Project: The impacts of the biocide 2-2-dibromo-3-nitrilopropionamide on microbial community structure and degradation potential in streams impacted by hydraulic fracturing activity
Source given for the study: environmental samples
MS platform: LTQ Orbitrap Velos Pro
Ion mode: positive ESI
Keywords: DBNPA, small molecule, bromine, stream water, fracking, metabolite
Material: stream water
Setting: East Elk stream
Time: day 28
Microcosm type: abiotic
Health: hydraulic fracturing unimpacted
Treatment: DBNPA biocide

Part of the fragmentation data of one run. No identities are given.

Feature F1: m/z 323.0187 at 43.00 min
251.0339 / 134; 295.0237 / 168; 304.0240 / 546; 305.0276 / 112; 323.0186 / 1000

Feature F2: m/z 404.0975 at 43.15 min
120.0235 / 31; 210.1489 / 33; 331.7459 / 164; 332.2473 / 32; 337.2122 / 65; 340.2599 / 53; 394.7861 / 122; 395.2777 / 1000
395.7791 / 191

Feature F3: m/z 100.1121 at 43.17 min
51.5418 / 40; 51.6824 / 43; 54.6048 / 38; 56.8485 / 40; 63.1034 / 37; 71.4189 / 37; 72.0682 / 1000; 76.5345 / 39
80.8322 / 43; 84.7992 / 39; 95.9142 / 42; 98.5519 / 40

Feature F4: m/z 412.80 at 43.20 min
210.1489 / 41; 227.1755 / 35; 228.1594 / 31; 331.7460 / 123; 337.2122 / 54; 340.2592 / 171; 340.7507 / 137; 349.2643 / 55
355.2227 / 32; 368.0764 / 55; 384.0501 / 45; 394.7859 / 30; 395.0666 / 37; 395.2779 / 561; 395.7795 / 101; 403.7910 / 1000
404.2823 / 810; 404.7847 / 133

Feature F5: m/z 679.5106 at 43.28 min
209.1664 / 21; 210.1504 / 12; 326.2826 / 30; 336.2306 / 48; 337.2148 / 14; 435.3363 / 110; 436.3203 / 41; 452.3630 / 68
453.3462 / 26; 562.3997 / 42; 563.4039 / 12; 569.4790 / 18; 643.4959 / 39; 644.4995 / 14; 661.5062 / 358; 662.5096 / 147
663.5132 / 21; 679.5156 / 1000

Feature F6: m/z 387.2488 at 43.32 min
227.1755 / 38; 228.1594 / 32; 242.1752 / 31; 337.2120 / 428; 355.2228 / 322; 369.2381 / 1000

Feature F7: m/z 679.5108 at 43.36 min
209.1666 / 28; 210.1506 / 15; 226.1933 / 12; 326.2829 / 34; 336.2310 / 61; 337.2152 / 17; 337.2332 / 12; 435.3367 / 144
436.3217 / 35; 436.3396 / 39; 437.3238 / 12; 452.3634 / 74; 453.3466 / 27; 453.3676 / 22; 562.4000 / 37; 563.4046 / 17
569.4796 / 17; 643.4966 / 31; 644.5001 / 18; 661.5071 / 162; 662.5106 / 79; 679.5164 / 1000

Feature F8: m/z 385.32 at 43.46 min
184.1698 / 33; 193.1385 / 108; 234.1775 / 244; 243.1447 / 31; 284.1861 / 52; 284.6845 / 51; 314.7116 / 107; 315.2142 / 44
317.8828 / 39; 334.7276 / 1000; 335.2292 / 295; 335.7301 / 104; 350.0648 / 42; 353.2075 / 64; 367.0938 / 65; 367.2240 / 46
368.0765 / 664; 375.7950 / 73

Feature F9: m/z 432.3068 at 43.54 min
120.0236 / 73; 122.9213 / 48; 135.0687 / 48; 169.8613 / 44; 201.0971 / 43; 208.9535 / 167; 210.9501 / 139; 234.9480 / 42
244.1644 / 46; 309.0274 / 48; 318.9224 / 129; 320.9192 / 1000; 321.9224 / 113; 322.9162 / 896; 385.1834 / 45; 386.0865 / 104
387.0906 / 937; 387.1335 / 100; 409.3466 / 47; 414.0795 / 539; 415.0635 / 69; 423.3142 / 88

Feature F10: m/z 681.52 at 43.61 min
209.1654 / 54; 210.1686 / 26; 226.1919 / 24; 326.2809 / 33; 327.2844 / 28; 336.2289 / 68; 337.2323 / 64; 435.3340 / 159
436.3373 / 293; 437.3209 / 28; 437.3404 / 40; 452.3606 / 35; 453.3646 / 62; 454.3472 / 45; 472.3582 / 25; 553.4523 / 29
563.4006 / 48; 570.4794 / 25; 644.4956 / 52; 662.5058 / 579; 663.5092 / 280; 681.5187 / 1000

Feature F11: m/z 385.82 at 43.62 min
234.1775 / 46; 334.7275 / 124; 335.2291 / 146; 335.7314 / 40; 350.0661 / 126; 368.0764 / 1000

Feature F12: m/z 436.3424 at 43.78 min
209.1649 / 219; 210.1489 / 254; 210.1683 / 68; 211.1521 / 47; 226.1914 / 492; 227.1948 / 149; 228.1594 / 42; 309.2537 / 43
326.2804 / 41; 335.2441 / 47; 336.2281 / 1000; 337.2314 / 539; 417.3224 / 301; 418.3257 / 267; 436.3366 / 96

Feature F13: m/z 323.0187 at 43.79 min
251.0339 / 148; 295.0237 / 193; 304.0241 / 652; 305.0275 / 150; 323.0186 / 1000

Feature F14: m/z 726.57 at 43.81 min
236.1234 / 42; 237.1372 / 53; 277.2444 / 50; 278.2177 / 52; 330.7304 / 43; 425.9189 / 47; 426.6902 / 53; 453.3440 / 45
472.3589 / 105; 482.3445 / 88; 564.3861 / 57; 566.0306 / 51; 582.3952 / 85; 633.9635 / 46; 675.9486 / 52; 678.0898 / 45
683.3265 / 48; 698.5236 / 117; 705.8287 / 65; 708.5103 / 1000; 709.4904 / 57

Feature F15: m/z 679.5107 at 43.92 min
209.1665 / 26; 210.1505 / 14; 309.2561 / 13; 326.2827 / 36; 336.2309 / 61; 337.2151 / 18; 435.3365 / 135; 436.3207 / 40
436.3385 / 33; 437.3236 / 11; 452.3632 / 83; 453.3465 / 27; 453.3673 / 22; 562.3997 / 41; 563.4044 / 18; 569.4795 / 18
643.4964 / 38; 644.4998 / 20; 661.5068 / 221; 662.5102 / 109; 663.5139 / 13; 679.5161 / 1000

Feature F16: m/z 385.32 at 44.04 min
120.0237 / 37; 184.1687 / 41; 193.1385 / 52; 202.1071 / 43; 234.1776 / 273; 284.1859 / 48; 298.1759 / 32; 302.1967 / 48
312.2287 / 79; 314.7114 / 116; 315.2131 / 41; 317.8800 / 33; 334.7275 / 1000; 335.2292 / 350; 335.7303 / 45; 353.2067 / 88
367.0918 / 110; 368.0764 / 449; 375.2946 / 77; 375.7597 / 529; 375.7945 / 56; 376.2610 / 183

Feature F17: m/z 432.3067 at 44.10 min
120.0231 / 114; 208.9530 / 208; 210.9503 / 229; 225.7598 / 51; 296.2581 / 52; 318.9209 / 110; 319.9248 / 91; 320.9190 / 1000
321.9222 / 128; 322.9164 / 751; 364.7596 / 52; 374.2921 / 92; 377.6693 / 54; 386.0877 / 78; 387.0905 / 974; 387.1337 / 473
410.7130 / 57; 414.0799 / 689; 414.8747 / 76; 415.0647 / 111; 423.3222 / 66; 423.8087 / 98

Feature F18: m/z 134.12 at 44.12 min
72.0807 / 350; 106.0074 / 43; 107.9107 / 32; 107.9237 / 34; 116.1070 / 1000; 120.0236 / 121; 121.0676 / 31; 124.1384 / 34

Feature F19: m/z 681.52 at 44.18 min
209.1653 / 38; 326.2809 / 27; 327.2844 / 25; 336.2289 / 54; 337.2321 / 49; 435.3339 / 103; 436.3372 / 205; 437.3205 / 25
452.3606 / 28; 453.3643 / 54; 454.3474 / 42; 553.4525 / 32; 563.4007 / 42; 570.4793 / 24; 644.4953 / 46; 662.5056 / 685
663.5090 / 269; 681.5187 / 1000

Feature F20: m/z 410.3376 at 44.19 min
149.1325 / 168; 167.1430 / 93; 184.1696 / 49; 209.1649 / 534; 227.1755 / 314; 266.2113 / 28; 276.1959 / 36; 294.2063 / 888
392.3272 / 712; 410.3376 / 1000

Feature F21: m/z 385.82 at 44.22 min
234.1777 / 68; 314.7118 / 38; 334.7275 / 218; 335.2292 / 181; 335.7299 / 42; 350.0658 / 111; 368.0765 / 1000; 376.2611 / 110
376.7626 / 47

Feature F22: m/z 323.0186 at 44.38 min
251.0338 / 167; 295.0237 / 210; 304.0241 / 746; 305.0275 / 209; 323.0186 / 1000

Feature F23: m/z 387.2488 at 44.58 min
227.1754 / 33; 337.2120 / 389; 355.2228 / 310; 369.2381 / 1000

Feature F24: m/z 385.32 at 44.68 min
120.0235 / 53; 193.1385 / 91; 202.1071 / 35; 234.1777 / 348; 284.1861 / 64; 302.1963 / 57; 314.7119 / 158; 315.2129 / 40
317.8804 / 33; 334.7276 / 1000; 335.2290 / 377; 335.7309 / 107; 353.2069 / 100; 354.2453 / 65; 356.7425 / 38; 367.0916 / 112
368.0765 / 614; 375.2941 / 57; 375.7610 / 48; 375.7948 / 35

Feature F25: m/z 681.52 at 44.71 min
209.1653 / 35; 326.2809 / 23; 327.2844 / 21; 336.2288 / 47; 337.2321 / 50; 435.3340 / 85; 436.3373 / 162; 437.3209 / 24
452.3604 / 25; 453.3643 / 49; 454.3475 / 31; 553.4526 / 27; 563.4011 / 40; 570.4794 / 20; 644.4954 / 44; 662.5056 / 636
663.5091 / 144; 681.5187 / 1000

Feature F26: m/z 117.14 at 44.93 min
52.0129 / 62; 55.9723 / 55; 62.0349 / 60; 75.0246 / 59; 89.9102 / 63; 91.9306 / 65; 100.1120 / 1000; 100.8593 / 76
111.0412 / 62

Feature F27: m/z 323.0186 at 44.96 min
251.0339 / 150; 295.0237 / 208; 304.0240 / 719; 305.0275 / 177; 323.0186 / 1000

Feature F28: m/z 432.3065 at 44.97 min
120.0233 / 54; 122.9136 / 40; 159.1395 / 40; 208.9532 / 115; 210.9507 / 141; 310.7586 / 49; 318.9230 / 108; 319.9248 / 62
320.9192 / 1000; 321.9223 / 112; 322.9162 / 778; 327.8665 / 44; 335.0049 / 60; 351.8610 / 44; 356.8534 / 41; 386.0878 / 107
387.0906 / 604; 387.1353 / 53; 414.0797 / 504; 414.8713 / 54; 420.5035 / 44; 423.8056 / 83

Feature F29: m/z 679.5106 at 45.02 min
209.1665 / 20; 210.1505 / 11; 309.2560 / 10; 326.2826 / 32; 336.2308 / 49; 337.2149 / 14; 435.3365 / 103; 436.3204 / 36
437.3235 / 10; 452.3632 / 67; 453.3464 / 24; 453.3667 / 16; 561.4165 / 9; 562.4000 / 38; 563.4041 / 14; 569.4794 / 17
643.4963 / 36; 644.4997 / 14; 661.5065 / 281; 662.5100 / 119; 663.5139 / 17; 679.5159 / 1000

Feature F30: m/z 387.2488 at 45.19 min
337.2120 / 328; 355.2228 / 300; 369.2381 / 1000
